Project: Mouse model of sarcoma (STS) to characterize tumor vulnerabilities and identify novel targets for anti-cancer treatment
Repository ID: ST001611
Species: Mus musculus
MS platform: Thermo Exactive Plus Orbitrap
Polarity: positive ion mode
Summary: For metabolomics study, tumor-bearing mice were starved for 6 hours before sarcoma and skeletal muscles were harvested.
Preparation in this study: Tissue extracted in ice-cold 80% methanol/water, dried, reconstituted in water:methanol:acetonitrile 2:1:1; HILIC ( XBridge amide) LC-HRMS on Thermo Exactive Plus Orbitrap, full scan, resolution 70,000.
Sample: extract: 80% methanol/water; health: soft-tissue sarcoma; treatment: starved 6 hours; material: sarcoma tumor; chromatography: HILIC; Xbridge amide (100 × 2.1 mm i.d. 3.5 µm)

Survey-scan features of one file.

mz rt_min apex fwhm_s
132.084 8.76 3.1e4 15
117.102 8.76 3.1e4 25
74.071 8.76 3.0e4 26
141.051 8.76 2.9e4 24
262.907 8.76 2.5e4 13
161.030 8.76 2.3e4 25
157.083 8.76 2.2e4 19
96.044 8.76 2.2e4 25
99.531 8.76 2.1e4 24
127.098 8.79 3.7e5 28
136.062 8.79 3.1e5 15
178.059 8.79 1.9e5 20
101.008 8.79 1.0e5 48
120.102 8.79 9.3e4 18
128.954 8.79 7.5e4 15
132.072 8.79 6.5e4 16
175.119 8.79 6.2e4 13
145.076 8.79 3.1e4 25
97.040 8.79 2.8e4 26
82.065 8.79 2.8e4 23
158.081 8.79 2.8e4 26
200.041 8.79 2.5e4 16
112.087 8.81 2.3e5 30
106.086 8.81 2.1e5 9
243.176 8.81 1.3e5 15
246.156 8.81 1.2e5 6
100.024 8.81 9.3e4 24
232.124 8.81 4.8e4 7
327.009 8.81 4.7e4 27
329.006 8.81 4.6e4 28
112.051 8.81 4.0e4 24
192.160 8.81 3.4e4 25
154.942 8.81 3.2e4 24
178.036 8.81 2.8e4 29
89.079 8.81 2.5e4 28
173.985 8.81 2.4e4 18
147.064 8.81 2.4e4 23
180.979 8.81 2.4e4 24
279.159 8.81 2.3e4 25
222.113 8.81 2.2e4 16
